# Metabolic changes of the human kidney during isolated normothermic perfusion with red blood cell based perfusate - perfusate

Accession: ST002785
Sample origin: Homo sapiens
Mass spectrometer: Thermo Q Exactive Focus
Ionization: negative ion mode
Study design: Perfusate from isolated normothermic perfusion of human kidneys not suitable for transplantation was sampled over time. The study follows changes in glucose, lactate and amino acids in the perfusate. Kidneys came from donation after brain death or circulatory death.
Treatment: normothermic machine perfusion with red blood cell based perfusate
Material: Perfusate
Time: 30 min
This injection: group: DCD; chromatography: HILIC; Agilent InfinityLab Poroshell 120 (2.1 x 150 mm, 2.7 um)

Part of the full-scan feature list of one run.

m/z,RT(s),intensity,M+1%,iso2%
198.965,766,1.6e5,-,-
452.064,766,6.2e4,-,-
272.922,766,5.3e4,-,-
451.889,766,3.9e4,-,-
214.911,766,3.6e4,-,-
364.877,767,9.9e4,-,-
390.063,767,8.2e4,-,-
76.979,767,5.8e4,-,-
681.968,767,4.4e4,-,-
474.046,767,4.3e4,-,-
206.950,767,4.1e4,-,-
288.082,767,3.6e4,-,-
159.077,767,1.1e5,-,-
82.003,767,9.6e4,-,-
188.939,767,2.5e5,-,-
228.931,767,2.1e5,-,-
117.928,767,1.4e5,-,-
294.903,767,5.4e4,-,-
430.849,767,5.2e4,-,-
274.887,767,4.9e4,-,-
414.087,767,4.3e4,-,-
499.872,767,3.8e4,-,-
287.977,767,3.2e4,-,-
265.147,767,3.1e4,-,-
544.812,767,3.1e4,-,-
315.254,768,5.2e4,-,-
119.070,768,5.2e4,-,-
117.055,768,3.8e4,-,-
118.969,768,3.1e4,-,-
175.019,768,2.5e5,-,-
132.868,769,9.1e4,-,-
164.011,769,8.1e4,-,-
293.926,769,3.5e4,-,-
418.892,769,3.4e4,-,-
232.915,769,5.2e4,-,-
287.077,769,7.7e4,-,-
188.059,769,5.5e4,-,-
145.051,770,4.0e4,-,-
174.894,770,2.6e5,-,-
197.014,770,5.8e4,-,-
254.371,770,5.2e4,-,-
256.905,770,4.1e4,-,-
125.900,770,3.9e4,-,-
117.019,770,9.2e4,-,-
178.963,770,3.8e4,-,-
312.879,770,3.6e4,-,-
179.056,771,5.2e4,-,-
659.986,771,5.1e4,-,-
325.183,771,3.1e4,-,-
141.054,771,6.1e4,-,-
140.982,771,5.6e4,-,-
103.003,771,7.7e4,-,-
158.970,771,5.1e4,-,-
187.072,771,4.0e4,-,-
178.980,771,3.9e4,-,-
214.910,772,4.5e4,-,-
169.011,772,3.7e4,-,-
354.891,772,3.5e4,-,-
175.017,772,2.8e5,-,-
370.060,772,1.7e5,14,-
197.011,772,6.6e4,-,-
151.040,772,4.8e4,-,-
138.999,772,4.0e4,-,-
143.071,772,6.4e4,-,-
254.961,772,5.4e4,-,-
125.900,772,4.8e4,-,-
141.063,773,2.7e5,-,-
308.060,773,1.3e5,-,-
98.967,773,6.6e4,-,-
116.035,773,4.5e4,-,-
117.019,773,1.0e5,-,-
122.033,773,5.1e4,-,-
76.979,773,4.0e4,-,-
140.971,773,2.8e5,-,-
250.145,773,6.3e4,-,-
311.168,773,4.0e4,-,-
134.865,773,4.0e4,-,-
135.030,773,3.7e4,-,-
157.050,774,1.5e5,-,-
174.907,774,7.0e4,-,-
329.030,774,6.1e4,-,-
114.019,774,3.3e4,-,-
130.060,774,3.3e4,-,-
210.088,774,3.3e4,-,-
115.003,774,6.2e4,-,-
150.002,774,3.3e4,-,-
161.045,774,2.5e5,-,-
134.973,774,1.4e5,-,-
189.077,774,8.2e4,-,-
132.030,774,4.6e4,-,-
141.052,775,5.5e4,-,-
143.034,775,4.2e4,-,-
243.135,775,3.6e4,-,-
145.051,775,3.2e4,-,-
177.040,775,1.5e5,-,-
173.958,775,3.3e4,-,-
239.016,775,1.4e5,-,-
162.041,775,8.1e4,-,-
140.987,775,5.9e4,-,-
247.990,776,1.9e5,-,-
235.953,776,7.4e4,-,-
287.397,776,5.7e4,-,-
205.071,776,5.2e4,-,-
290.107,776,4.6e4,-,-
166.957,776,3.5e4,-,-
768.790,776,3.1e4,-,-
205.035,776,1.5e5,-,-
197.013,776,4.9e4,-,-
141.092,776,3.2e4,-,-
149.108,776,3.1e4,-,-
191.055,776,7.9e4,-,-
178.963,776,3.8e4,-,-
159.030,776,3.2e4,-,-
179.056,776,3.0e4,-,-
315.041,777,2.9e5,11,-
289.104,777,2.8e5,-,-
133.014,777,2.3e5,-,-
163.024,777,1.3e5,-,-
141.060,777,1.2e5,-,-
158.046,777,7.1e4,-,-
305.875,777,6.3e4,-,-
125.900,777,4.1e4,-,-
290.088,777,3.4e4,-,-
162.978,777,3.3e4,-,-
192.911,777,4.3e4,-,-
174.012,777,6.8e4,-,-
190.035,778,8.1e4,-,-
353.010,778,5.0e4,-,-
343.994,778,3.8e4,-,-
145.077,778,3.1e4,-,-
141.063,778,1.9e5,-,-
201.026,778,8.4e4,-,-
174.040,778,4.4e4,-,-
125.900,778,3.3e4,-,-
166.022,778,2.0e5,-,-
186.077,778,9.6e4,-,-
209.030,778,4.5e4,-,-
174.893,779,3.0e5,-,-
293.088,779,4.5e4,-,-
153.992,779,3.3e4,-,-
172.901,779,8.2e4,-,-
159.030,779,3.2e4,-,-
289.075,780,2.2e5,-,-
221.104,780,4.1e4,-,-
189.040,780,3.5e4,-,-
199.957,780,3.2e4,-,-
325.183,780,3.1e4,-,-
149.009,780,6.1e4,-,-
371.082,780,3.6e4,-,-
185.154,780,3.5e4,-,-
194.409,780,6.5e4,-,-
202.035,780,4.9e4,-,-
270.062,780,4.8e4,-,-
175.024,780,3.7e4,-,-
140.981,780,3.7e4,-,-
174.895,781,2.9e5,-,-
156.893,781,4.5e4,-,-
90.028,781,5.0e4,-,-
169.086,781,3.4e4,-,-
548.866,781,2.2e5,-,-
111.020,781,4.8e4,-,-
221.066,781,3.9e4,-,-
344.319,781,3.3e4,-,-
197.012,782,3.6e4,-,-
76.979,782,4.6e4,-,-
406.840,782,3.1e4,-,-
95.980,783,1.0e5,-,-
115.007,784,2.4e5,8,-
605.955,784,3.5e4,-,-
175.018,784,3.0e5,-,-
193.911,784,5.9e4,-,-
119.069,784,4.7e4,-,-
125.900,784,3.7e4,-,-
111.009,784,9.4e4,-,-
76.970,784,5.3e4,-,-
207.014,784,4.6e4,-,-
167.987,784,3.1e4,-,-
115.007,785,2.7e5,-,-
407.838,785,3.1e4,-,-
80.974,785,2.7e5,-,-
140.972,785,1.2e5,-,-
180.900,785,8.7e4,-,-
193.023,785,8.1e4,-,-
143.023,785,3.6e4,-,-
165.951,786,6.8e4,-,-
151.040,786,4.0e4,-,-
174.899,787,8.2e4,-,-
94.990,787,8.8e4,-,-
98.972,787,3.5e4,-,-
85.029,788,6.4e4,-,-
76.979,788,3.7e4,-,-
125.900,788,3.1e4,-,-
207.138,788,3.3e4,-,-
175.006,789,5.4e4,-,-
463.044,789,1.4e5,-,-
156.895,789,3.8e4,-,-
291.895,790,9.7e4,-,-
140.986,790,5.4e4,-,-
464.036,791,1.6e5,-,-
467.047,791,9.9e4,-,-
234.379,791,3.1e4,-,-
76.979,792,4.0e4,-,-
78.959,792,2.1e5,-,-
388.876,792,8.8e4,-,-
78.958,792,2.9e5,-,-
125.900,792,4.7e4,-,-
187.097,793,3.3e4,-,-
76.979,793,4.3e4,-,-
308.900,795,3.5e4,-,-
318.360,795,3.3e4,-,-
175.018,796,2.7e5,-,-
138.935,797,3.4e4,-,-
174.894,798,2.8e5,-,-
352.924,798,2.0e5,-,-
118.999,798,4.8e4,-,-
115.007,799,2.5e5,-,-
141.061,799,6.1e4,-,-
174.907,799,6.3e4,-,-
533.067,800,5.4e4,-,-
125.900,800,4.3e4,-,-
175.018,800,2.8e5,-,-
88.988,800,2.2e5,-,-
156.895,800,3.0e4,-,-
119.069,801,5.0e4,-,-
83.033,802,3.4e4,-,-
724.827,802,3.1e4,-,-
129.019,803,2.8e5,-,-
175.006,804,5.3e4,-,-
140.972,805,4.9e4,-,-
156.893,805,3.7e4,-,-
119.000,805,4.4e4,-,-
119.061,805,3.1e4,-,-
78.959,806,3.0e5,-,-
174.894,806,2.6e5,-,-
256.947,807,6.4e4,-,-
174.899,807,6.3e4,-,-
125.900,807,4.2e4,-,-
191.055,807,3.2e4,-,-
76.979,808,3.5e4,-,-
78.958,808,2.6e5,-,-
116.071,808,4.9e4,-,-
96.977,809,6.7e4,-,-
76.970,809,5.0e4,-,-
140.972,809,4.3e4,-,-
196.914,810,6.5e4,-,-
174.895,810,2.6e5,-,-
125.900,810,4.3e4,-,-
151.061,810,3.3e4,-,-
172.088,810,3.1e4,-,-
526.884,810,2.9e5,-,-
140.986,811,5.8e4,-,-
154.965,811,3.5e4,-,-
115.007,811,2.7e5,-,-
78.958,813,2.8e5,-,-
638.005,813,7.9e4,-,-
174.899,813,6.2e4,-,-
175.020,814,2.3e5,-,-
199.957,814,3.1e4,-,-
175.017,815,2.5e5,-,-
141.061,815,4.7e4,-,-
140.986,816,5.9e4,-,-
174.906,816,5.9e4,-,-
145.077,816,3.1e4,-,-
76.970,816,5.5e4,-,-
140.972,817,3.8e4,-,-
78.958,818,2.6e5,-,-
125.900,818,4.3e4,-,-
272.924,818,1.2e5,-,-
332.909,819,1.1e5,-,-
88.988,820,2.2e5,-,-
175.005,820,5.3e4,-,-
78.958,821,2.5e5,-,-
174.893,821,2.3e5,-,-
136.991,821,4.8e4,-,-
174.907,822,5.0e4,-,-
125.900,822,4.4e4,-,-
174.893,823,2.3e5,-,-
272.887,823,1.2e5,-,-
174.899,823,5.5e4,-,-
175.019,823,2.5e5,-,-
78.958,824,2.5e5,-,-
175.022,824,7.4e4,-,-
174.899,824,5.2e4,-,-
182.997,824,3.2e4,-,-
96.977,824,6.8e4,-,-
444.031,825,2.4e5,-,-
140.972,825,3.5e4,-,-
113.024,825,3.2e4,-,-
78.958,827,2.4e5,-,-
96.977,828,5.9e4,-,-
76.970,828,4.7e4,-,-
92.034,828,2.0e5,-,-
125.900,828,3.4e4,-,-
141.062,829,3.7e4,-,-
156.895,830,3.6e4,-,-
96.977,830,6.4e4,-,-
125.900,831,4.3e4,-,-
76.970,833,5.1e4,-,-
175.006,834,4.2e4,-,-
175.017,834,2.4e5,-,-
294.890,834,3.3e4,-,-
174.899,835,6.6e4,-,-
119.069,835,5.3e4,-,-
96.977,836,6.5e4,-,-
76.970,836,5.8e4,-,-
85.029,836,5.9e4,-,-
78.958,837,2.4e5,-,-
96.977,838,6.3e4,-,-
78.958,838,2.7e5,-,-
76.970,839,5.2e4,-,-
191.055,840,3.5e4,-,-
125.900,840,5.0e4,-,-
174.893,841,2.2e5,-,-
115.007,842,2.5e5,-,-
125.900,842,5.1e4,-,-
174.899,845,6.6e4,-,-
136.991,845,6.2e4,-,-
201.412,845,3.7e4,-,-
78.958,845,2.1e5,-,-
256.939,846,3.4e4,-,-
76.970,846,5.6e4,-,-
78.958,847,2.4e5,-,-
96.977,848,6.9e4,-,-
78.958,848,2.4e5,-,-
125.900,848,3.4e4,-,-
175.005,849,3.9e4,-,-
125.900,850,3.7e4,-,-
175.019,852,2.3e5,-,-
119.069,852,5.4e4,-,-
123.021,854,9.9e4,-,-
175.005,854,3.5e4,-,-
125.900,854,3.3e4,-,-
78.958,855,2.3e5,-,-
174.893,855,2.0e5,-,-
76.970,855,5.8e4,-,-
118.999,855,4.6e4,-,-
96.977,855,7.7e4,-,-
119.000,856,4.8e4,-,-
175.020,857,1.7e5,-,-
119.071,857,3.9e4,-,-
125.900,857,4.0e4,-,-
78.958,858,2.0e5,-,-
92.034,859,1.9e5,-,-
174.908,860,4.6e4,-,-
90.028,860,4.7e4,-,-
78.958,860,2.1e5,-,-
78.958,862,1.9e5,-,-
96.977,862,6.7e4,-,-
174.905,862,4.0e4,-,-
119.000,863,5.0e4,-,-
125.900,863,4.0e4,-,-
78.958,864,2.3e5,-,-
175.006,864,4.6e4,-,-
174.894,865,2.2e5,-,-
119.000,865,5.1e4,-,-
78.959,866,1.9e5,-,-
76.970,866,5.7e4,-,-
175.020,866,1.9e5,-,-
119.070,866,4.4e4,-,-
174.906,867,4.5e4,-,-
156.893,867,3.2e4,-,-
118.999,868,4.5e4,-,-
175.017,868,2.2e5,-,-
88.988,868,1.9e5,-,-
125.900,868,3.7e4,-,-
78.958,869,2.1e5,-,-
119.000,869,5.2e4,-,-
111.009,870,7.2e4,-,-
445.034,870,4.0e4,-,-
175.005,870,3.8e4,-,-
175.018,871,2.1e5,-,-
119.070,871,5.1e4,-,-
76.970,871,5.2e4,-,-
125.900,872,3.3e4,-,-
80.974,873,1.5e5,-,-
125.900,873,3.8e4,-,-
175.007,873,4.3e4,-,-
78.959,874,2.2e5,-,-
175.020,874,1.6e5,-,-
174.895,874,2.1e5,-,-
276.886,874,3.9e4,-,-
115.007,874,2.3e5,-,-
76.970,876,6.4e4,-,-
78.958,877,2.2e5,-,-
96.977,877,7.5e4,-,-
175.020,878,1.6e5,-,-
174.908,878,5.2e4,-,-
174.894,878,2.2e5,-,-
119.000,878,5.3e4,-,-
78.958,879,2.3e5,-,-
125.900,879,4.1e4,-,-
84.009,880,5.4e4,-,-
136.991,880,5.7e4,-,-
119.069,880,5.3e4,-,-
175.017,881,2.1e5,-,-
174.893,882,1.8e5,-,-
78.958,884,1.9e5,-,-
76.970,884,6.4e4,-,-
175.019,887,2.1e5,-,-
96.977,887,8.8e4,-,-
